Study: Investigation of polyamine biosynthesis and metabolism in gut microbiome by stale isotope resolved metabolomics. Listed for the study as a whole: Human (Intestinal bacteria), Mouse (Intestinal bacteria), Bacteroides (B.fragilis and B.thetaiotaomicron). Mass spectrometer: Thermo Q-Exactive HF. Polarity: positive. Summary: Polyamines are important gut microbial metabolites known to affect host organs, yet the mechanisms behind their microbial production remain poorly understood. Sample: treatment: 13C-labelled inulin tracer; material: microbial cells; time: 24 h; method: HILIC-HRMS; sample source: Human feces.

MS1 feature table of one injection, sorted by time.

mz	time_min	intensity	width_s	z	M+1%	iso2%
414.2340	4.08	3.9e5	2	-	-	-
401.2866	4.08	3.7e5	10	-	-	-
211.1077	4.08	3.6e5	3	-	-	-
751.3645	4.08	3.6e5	3	1	51	-
195.0763	4.08	3.6e5	4	-	-	-
103.0545	4.08	3.5e5	3	-	-	-
504.2641	4.08	3.4e5	2	-	-	-
185.0918	4.08	3.4e5	5	-	-	-
512.3862	4.08	3.2e5	4	1	50	-
227.1023	4.08	3.0e5	5	-	-	-
352.1862	4.08	2.8e5	4	-	-	-
176.1279	4.08	2.8e5	4	-	-	-
340.1972	4.08	2.7e5	3	-	-	-
460.2387	4.08	2.7e5	2	1	43	40
151.9833	4.08	2.7e5	4	-	-	-
416.2123	4.08	2.7e5	3	-	-	-
501.2663	4.08	2.5e5	2	-	-	-
553.3335	4.08	2.4e5	2	-	-	-
374.2028	4.08	2.4e5	3	-	-	-
210.1121	4.08	2.3e5	3	-	-	-
213.1231	4.08	2.1e5	5	-	-	-
382.1967	4.08	2.1e5	4	-	-	-
337.6784	4.08	2.0e5	4	-	-	-
562.2897	4.08	2.0e5	3	-	-	-
548.2905	4.08	1.9e5	2	-	-	-
329.1813	4.08	1.9e5	3	-	-	-
409.2075	4.08	1.8e5	3	-	-	-
427.2296	4.08	1.7e5	4	-	-	-
127.0502	4.08	1.7e5	14	-	-	-
333.1763	4.08	1.7e5	2	-	-	-
449.2059	4.08	1.6e5	2	-	-	-
170.0102	4.08	1.6e5	4	-	-	-
192.0686	4.08	1.6e5	4	-	-	-
150.0773	4.08	1.5e5	9	-	-	-
440.2766	4.08	1.5e5	2	-	-	-
471.2560	4.08	1.4e5	2	-	-	-
194.1173	4.08	1.4e5	3	-	-	-
454.2923	4.08	1.3e5	2	-	-	-
197.1282	4.08	1.3e5	5	-	-	-
315.1436	4.08	1.3e5	4	-	-	-
407.2285	4.08	1.3e5	3	-	-	-
212.1027	4.08	1.5e6	5	1	10	-
131.0491	4.08	8.3e5	3	-	-	-
758.4069	4.08	6.4e5	2	1	37	-
730.3583	4.08	5.9e5	7	1	55	-
491.2495	4.08	5.3e5	3	1	32	-
407.2648	4.08	4.7e5	3	-	-	-
475.2216	4.08	4.4e5	3	1	26	-
220.1177	4.08	4.3e5	4	-	-	-
555.2445	4.08	4.1e5	3	-	-	-
393.2122	4.08	3.2e5	3	-	-	-
679.3513	4.08	2.4e5	4	-	-	-
576.8023	4.08	2.4e5	6	-	-	-
603.3126	4.08	2.4e5	3	-	-	-
334.1967	4.08	2.2e5	4	-	-	-
244.1903	4.08	2.2e5	4	-	-	-
645.3265	4.08	2.1e5	2	-	-	-
222.1156	4.08	2.0e5	3	-	-	-
282.1193	4.08	2.0e5	5	-	-	-
659.3389	4.08	2.0e5	2	-	-	-
225.1230	4.08	2.0e5	3	-	-	-
497.2719	4.08	1.8e5	2	-	-	-
226.1181	4.08	1.8e5	3	-	-	-
377.1815	4.08	1.8e5	3	-	-	-
231.9586	4.08	1.7e5	3	-	-	-
142.0263	4.08	1.6e5	5	-	-	-
430.2290	4.08	1.5e5	3	-	-	-
400.2182	4.08	1.5e5	4	-	-	-
435.2711	4.08	1.3e5	2	-	-	-
174.1126	4.08	1.3e5	5	-	-	-
641.8206	4.09	2.9e5	4	2	49	-
588.3016	4.09	1.4e5	3	-	-	-
229.9971	4.09	1.9e5	4	-	-	-
169.0179	4.09	1.8e5	4	-	-	-
210.0250	4.09	1.6e5	4	-	-	-
167.0833	4.10	3.7e5	4	-	-	-
221.0913	4.10	3.2e5	7	-	-	-
687.3316	4.10	1.5e5	8	2	75	-
752.9211	4.10	1.4e5	4	2	75	-
146.0269	4.11	1.2e6	4	-	-	-
150.0582	4.11	7.4e5	12	-	-	-
160.1718	4.11	3.2e5	12	-	-	-
126.0550	4.11	1.5e5	6	-	-	-
135.0263	4.11	1.3e5	3	-	-	-
180.0878	4.11	1.3e5	4	-	-	-
178.0532	4.11	1.3e5	5	-	-	-
568.8368	4.12	3.1e5	7	2	67	-
576.3013	4.12	3.0e5	5	-	-	-
80.0501	4.12	1.6e6	10	-	-	-
150.0670	4.12	5.7e5	2	-	-	-
598.8348	4.12	1.8e5	4	2	65	-
130.0499	4.14	1.3e6	3	-	-	-
149.0597	4.15	2.4e5	2	-	-	-
152.0737	4.16	7.4e5	5	-	-	-
158.1650	4.16	4.4e5	13	-	-	-
132.0565	4.16	1.7e5	5	-	-	-
95.0608	4.16	1.4e5	16	-	-	-
150.0670	4.16	7.3e5	3	-	-	-
374.6881	4.16	2.5e5	11	-	-	-
748.3683	4.16	2.1e5	12	-	-	-
74.0971	4.18	1.1e6	8	-	-	-
160.1331	4.20	1.8e6	54	-	-	-
130.0498	4.20	1.8e6	6	-	-	-
136.0214	4.20	1.6e6	16	-	-	-
210.0703	4.20	1.3e6	12	-	-	-
152.0737	4.20	7.2e5	4	-	-	-
208.0636	4.20	7.0e5	12	1	21	-
201.0868	4.20	5.0e5	13	-	-	-
166.0532	4.20	2.6e5	15	-	-	-
146.0721	4.20	2.5e5	9	-	-	-
148.1717	4.20	2.3e5	11	-	-	-
190.1823	4.20	2.0e5	10	-	-	-
214.0642	4.20	1.9e5	12	-	-	-
188.1755	4.20	1.7e5	10	-	-	-
168.0323	4.20	1.7e5	12	-	-	-
312.1297	4.20	1.5e5	6	-	-	-
114.0551	4.20	1.5e5	16	-	-	-
133.0858	4.21	7.1e5	9	1	9	-
604.2970	4.21	1.6e5	13	-	-	-
146.1650	4.22	2.5e5	12	-	-	-
301.1291	4.22	2.1e5	9	-	-	-
122.0812	4.23	1.8e5	32	-	-	-
112.0871	4.24	2.3e5	13	-	-	-
312.1662	4.24	2.0e5	12	-	-	-
161.0919	4.25	2.1e6	17	1	8	17
80.0501	4.25	1.9e6	5	-	-	-
253.1291	4.25	1.2e6	17	-	-	-
175.1076	4.25	1.1e6	13	1	11	-
231.0972	4.27	1.8e5	16	-	-	-
232.1289	4.27	3.6e5	16	-	-	-
164.1020	4.27	3.1e5	14	-	-	-
254.1324	4.27	1.5e5	15	-	-	-
272.1171	4.28	1.0e6	9	-	-	-
274.1238	4.28	1.5e6	9	-	-	-
276.1306	4.28	1.1e6	9	-	-	-
277.1338	4.28	8.8e5	10	1	20	-
271.1137	4.28	6.7e5	10	-	-	-
165.1054	4.29	1.9e5	11	-	-	-
183.0767	4.31	2.6e5	10	-	-	-
130.0499	4.32	1.2e6	2	-	-	-
200.1028	4.32	5.0e5	10	-	-	-
164.0374	4.32	4.7e5	19	-	-	-
269.1007	4.32	2.3e5	11	-	-	-
371.1008	4.35	4.2e5	5	1	32	-
262.1393	4.35	2.4e5	19	-	-	-
129.0659	4.37	1.8e5	10	-	-	-
130.0499	4.38	1.6e6	4	-	-	-
74.0971	4.40	1.7e6	15	-	-	-
133.0859	4.40	9.7e5	10	-	-	-
319.1397	4.40	1.4e5	21	-	-	-
136.0215	4.42	1.5e6	2	-	-	-
200.0939	4.42	8.1e5	23	1	8	-
198.0871	4.42	6.9e5	17	-	-	-
152.0737	4.42	5.0e5	15	-	-	-
217.1180	4.42	4.8e5	35	1	11	-
162.0218	4.42	4.3e5	20	-	-	-
292.1288	4.42	3.3e5	8	-	-	-
338.3411	4.42	3.1e5	47	-	-	-
314.0913	4.42	2.7e5	9	-	-	-
116.0166	4.42	2.6e5	23	-	-	-
217.9937	4.42	2.6e5	20	-	-	-
210.1064	4.42	1.5e5	10	-	-	-
133.0859	4.43	9.1e5	3	-	-	-
161.1364	4.43	1.4e5	37	-	-	-
138.0683	4.44	9.4e5	3	-	-	-
80.0501	4.45	2.0e6	4	-	-	-
136.0560	4.46	2.4e5	3	-	-	-
86.0969	4.47	5.8e5	2	-	-	-
209.1031	4.47	1.6e6	11	-	-	-
136.0561	4.49	2.5e5	3	-	-	-
74.0971	4.52	1.8e6	4	-	-	-
73.0655	4.52	1.6e6	24	-	-	-
139.0716	4.52	1.0e6	6	-	-	-
137.0587	4.52	8.7e5	7	-	-	-
86.0969	4.52	8.4e5	5	-	-	-
140.0750	4.52	8.2e5	9	-	-	-
136.0671	4.52	3.1e5	9	-	-	-
141.0783	4.52	1.7e5	9	-	-	-
136.0660	4.54	3.2e5	9	-	-	-
136.0562	4.54	2.8e5	3	-	-	-
102.1314	4.54	1.4e5	7	-	-	-
204.0864	4.57	1.4e6	11	1	7	-
139.0716	4.57	1.2e6	3	-	-	-
137.0587	4.57	9.5e5	2	-	-	-
146.1174	4.57	5.1e5	50	1	6	-
310.1393	4.57	4.0e5	19	-	-	-
226.0682	4.57	2.2e5	11	-	-	-
166.0786	4.57	1.6e5	4	-	-	-
186.0759	4.57	1.5e5	10	-	-	-
118.1227	4.57	2.6e5	21	-	-	-
87.0445	4.57	2.1e5	3	-	-	-
73.0654	4.58	1.7e6	2	1	5	-
133.0858	4.58	1.1e6	6	-	-	-
88.0762	4.58	6.2e5	20	-	-	-
101.0600	4.58	6.0e5	9	1	8	-
72.0815	4.58	5.9e5	53	-	-	-
210.1696	4.58	1.3e5	4	-	-	-
74.0971	4.58	1.6e6	14	1	6	-
84.0449	4.58	3.1e5	21	-	-	-
137.0456	4.58	2.3e5	6	-	-	-
149.0597	4.58	1.8e5	6	-	-	-
126.0662	4.58	1.5e5	9	-	-	-
212.0734	4.58	1.3e5	9	-	-	-
73.0654	4.60	1.4e6	3	-	-	-
137.0587	4.60	4.4e5	2	-	-	-
131.0491	4.61	1.5e5	6	-	-	-
74.0970	4.62	1.0e6	1	-	-	-
86.0969	4.65	1.1e6	1	-	-	-
191.1024	4.66	7.9e5	27	1	10	-
152.0737	4.66	5.6e5	14	-	-	-
149.0596	4.66	2.2e5	4	-	-	-
166.0933	4.66	2.0e5	10	-	-	-
114.0663	4.66	2.5e5	11	-	-	-
191.0935	4.66	2.1e5	25	-	-	-
455.2129	4.66	1.9e5	8	-	-	-
298.1142	4.66	1.6e5	10	-	-	-
192.0775	4.66	1.5e5	52	-	-	-
86.0969	4.68	1.4e6	2	-	-	-
100.0397	4.68	1.3e5	7	-	-	-
136.0214	4.69	1.1e6	7	-	-	-
86.0969	4.70	1.2e6	2	-	-	-
196.0828	4.71	7.6e5	11	-	-	-
212.0778	4.71	2.5e5	11	-	-	-
194.0671	4.71	2.1e5	9	-	-	-
149.0596	4.71	2.1e5	3	-	-	-
86.0969	4.73	1.2e6	2	-	-	-
152.0737	4.75	4.9e5	2	-	-	-
149.0596	4.75	2.2e5	4	-	-	-
166.0936	4.75	1.9e5	10	-	-	-
86.0969	4.77	1.5e6	3	-	-	-
210.1334	4.77	7.4e5	19	-	-	-
167.0833	4.77	1.4e5	18	-	-	-
136.0214	4.80	1.1e6	1	-	-	-
152.0737	4.81	5.0e5	6	-	-	-
256.1387	4.81	3.4e5	13	-	-	-
261.0943	4.81	1.9e5	13	-	-	-
189.0731	4.82	1.7e5	11	-	-	-
239.1134	4.82	2.0e5	17	-	-	-
267.1083	4.83	2.5e5	16	1	15	-
149.0596	4.83	1.9e5	3	-	-	-
133.1054	4.85	8.2e5	2	-	-	-
149.0595	4.86	1.3e5	2	-	-	-
136.0214	4.87	1.2e6	4	-	-	-
189.0867	4.87	2.1e5	14	-	-	-
118.1227	4.87	1.9e5	14	-	-	-
84.0813	4.87	1.8e5	16	-	-	-
130.0498	4.88	1.6e6	3	-	-	-
187.1075	4.88	9.8e5	51	-	-	-
141.0657	4.88	4.6e5	26	-	-	-
150.1123	4.88	4.2e5	7	-	-	-
80.0500	4.88	2.2e6	5	-	-	-
227.1135	4.88	6.3e5	28	1	10	-
85.0514	4.88	6.2e5	7	-	-	-
217.0816	4.88	3.5e5	24	-	-	-
221.1128	4.88	3.2e5	26	-	-	-
250.0506	4.88	1.6e5	14	-	-	-
190.0464	4.88	1.5e5	25	-	-	-
186.0871	4.88	1.5e5	12	-	-	-
149.0597	4.88	1.3e5	2	-	-	-
184.1178	4.88	1.3e5	12	-	-	-
247.2264	4.88	1.3e5	4	-	-	-
191.0483	4.89	1.3e5	22	-	-	-
130.0499	4.95	1.9e6	3	-	-	-
136.0214	4.95	1.7e6	11	-	-	-
139.0500	4.95	1.0e6	26	-	-	-
152.0737	4.95	7.3e5	5	-	-	-
133.0858	4.95	6.6e5	4	-	-	-
230.1132	4.95	2.3e5	34	-	-	-
113.0347	4.95	1.7e5	11	-	-	-
132.0566	4.95	1.6e5	34	-	-	-
279.2719	4.95	1.5e5	83	-	-	-
121.0860	4.95	1.4e5	16	-	-	-
372.1006	4.95	1.3e5	4	-	-	-
80.0501	4.95	1.5e6	2	-	-	-
132.0966	4.95	1.6e5	7	-	-	-
80.0501	4.97	1.5e6	1	-	-	-
118.1227	4.98	1.3e5	3	-	-	-
152.0737	4.99	5.3e5	2	-	-	-
152.0737	5.03	6.2e5	2	-	-	-
72.0815	5.04	5.7e5	7	-	-	-
182.1035	5.04	2.3e5	8	-	-	-
118.1227	5.04	1.8e5	2	-	-	-
132.0965	5.05	2.2e5	2	-	-	-
254.1244	5.05	1.3e5	7	-	-	-
138.0489	5.05	1.4e6	11	1	13	-
387.2708	5.05	7.3e5	11	1	19	13
159.0276	5.05	5.8e5	13	-	-	-
244.2631	5.05	3.5e5	17	1	17	-
138.0427	5.05	3.4e5	10	1	5	-
258.1082	5.05	3.1e5	23	-	-	-
177.0327	5.05	2.5e5	14	-	-	-
391.2368	5.05	1.9e5	9	-	-	-
175.0015	5.07	3.3e5	11	-	-	-
251.1247	5.10	3.6e5	5	-	-	-
118.1227	5.10	1.5e5	4	-	-	-
137.0402	5.10	1.5e5	9	-	-	-
359.2646	5.11	1.1e6	11	1	18	-
72.0814	5.11	4.1e5	3	-	-	-
148.0966	5.11	3.4e5	9	-	-	-
148.0425	5.11	3.2e5	8	-	-	-
137.0683	5.11	1.8e5	7	-	-	-
70.0658	5.11	3.1e5	9	-	-	-
128.0705	5.12	2.7e5	13	-	-	-
162.1122	5.12	2.0e5	12	-	-	-
73.0654	5.12	1.8e6	2	1	4	-
80.0500	5.12	1.8e6	3	-	-	-
133.0858	5.12	1.1e6	10	1	7	-
80.0500	5.15	1.7e6	1	-	-	-
119.0897	5.15	6.5e5	12	-	-	-
153.0770	5.15	2.5e5	42	-	-	-
268.1400	5.16	1.8e6	11	1	14	-
261.1441	5.16	1.2e6	31	1	12	-
484.3235	5.16	2.4e5	13	-	-	-
286.3100	5.16	2.1e5	18	1	32	-
395.1668	5.16	1.8e5	11	-	-	-
198.0251	5.16	3.3e5	12	-	-	-
239.1022	5.16	2.3e5	17	-	-	-
103.1313	5.17	1.2e6	6	-	-	-
132.0964	5.17	8.6e5	3	-	-	-
72.0814	5.17	6.3e5	8	-	-	-
144.1381	5.17	6.0e5	10	1	11	-
157.0606	5.17	4.0e5	26	-	-	-
132.0947	5.17	3.2e5	4	-	-	-
118.1226	5.17	2.6e5	6	-	-	-
101.0712	5.17	1.4e5	26	-	-	-
171.0914	5.17	1.4e5	8	-	-	-
132.0629	5.19	2.4e5	4	-	-	-
132.0965	5.19	1.3e6	4	-	-	-
84.0449	5.19	3.8e5	5	-	-	-
195.0875	5.19	2.6e5	9	-	-	-
196.0828	5.19	2.6e5	8	-	-	-
146.0809	5.19	2.3e5	12	-	-	-
217.0968	5.19	2.0e5	8	-	-	-
159.1127	5.19	1.7e5	21	-	-	-
132.0613	5.20	4.8e5	5	-	-	-
132.0603	5.21	2.1e5	5	-	-	-
118.0891	5.22	1.7e5	2	-	-	-
80.0500	5.23	2.1e6	3	-	-	-
526.2614	5.23	1.4e5	15	-	-	-
221.0917	5.24	1.0e6	12	1	11	-
132.1099	5.24	3.3e5	9	-	-	-
226.0199	5.24	1.3e5	3	-	-	-
132.1129	5.24	1.3e5	2	-	-	-
164.0565	5.24	2.5e5	12	-	-	-
494.2968	5.24	2.4e5	12	-	-	-
132.0626	5.25	4.6e5	2	-	-	-
118.1226	5.25	2.2e5	1	-	-	-
139.0977	5.28	1.2e6	9	-	-	-
152.0736	5.28	1.0e6	17	-	-	-
150.0670	5.28	9.8e5	35	-	-	-
112.0507	5.28	6.6e5	10	-	-	-
177.0868	5.28	5.8e5	24	1	9	-
144.1016	5.28	2.9e5	15	-	-	-
370.2331	5.28	2.4e5	9	-	-	-
451.2657	5.28	2.4e5	8	1	23	-
190.0820	5.28	2.2e5	10	-	-	-
209.0918	5.28	2.1e5	9	-	-	-
101.0713	5.28	1.9e5	2	-	-	-
219.0430	5.28	1.6e5	2	-	-	-
118.1227	5.29	2.8e5	9	-	-	-
158.1651	5.29	1.3e5	2	-	-	-
133.0316	5.31	1.1e6	4	-	-	-
87.1002	5.32	1.4e6	3	-	-	-
103.1313	5.32	1.2e6	2	-	-	-
176.0915	5.32	9.1e5	28	-	-	-
132.1416	5.32	4.3e5	11	-	-	-
192.0888	5.32	2.6e5	24	-	-	-
228.0975	5.32	2.4e5	7	-	-	-
132.1128	5.32	1.8e5	3	-	-	-
142.0862	5.32	1.7e5	3	-	-	-
118.0500	5.32	1.5e5	2	-	-	-
287.1359	5.32	1.5e5	13	-	-	-
117.1024	5.32	1.5e5	2	-	-	-
100.0760	5.32	1.4e5	2	-	-	-
125.0961	5.32	1.3e5	6	-	-	-
74.0971	5.33	1.9e6	2	-	-	-
73.0655	5.33	1.9e6	5	1	4	8
102.0916	5.33	9.1e5	2	-	-	-
60.0452	5.33	7.9e5	8	-	-	-
88.0761	5.33	7.2e5	2	-	-	-
72.0815	5.33	6.8e5	6	-	-	-
79.0218	5.33	6.0e5	2	-	-	-
194.0480	5.33	5.4e5	38	-	-	-
99.0807	5.33	2.0e5	4	-	-	-
89.0714	5.33	2.0e5	5	-	-	-
87.0445	5.33	2.0e5	2	-	-	-
90.0918	5.33	1.4e5	2	-	-	-
100.0396	5.33	1.4e5	4	-	-	-
84.0813	5.33	1.4e5	1	-	-	-
132.0970	5.34	1.2e6	4	-	-	-
150.0667	5.34	8.5e5	2	-	-	-
152.0736	5.34	8.5e5	4	-	-	-
132.0620	5.34	5.9e5	6	-	-	-
132.1436	5.34	2.3e5	3	-	-	-
83.0609	5.34	2.3e5	2	-	-	-
129.0910	5.34	1.3e5	9	-	-	-
130.0499	5.34	2.0e6	12	-	-	-
133.0994	5.34	2.8e5	4	-	-	-
132.1084	5.35	7.9e5	8	-	-	-
131.0452	5.35	2.3e5	4	-	-	-
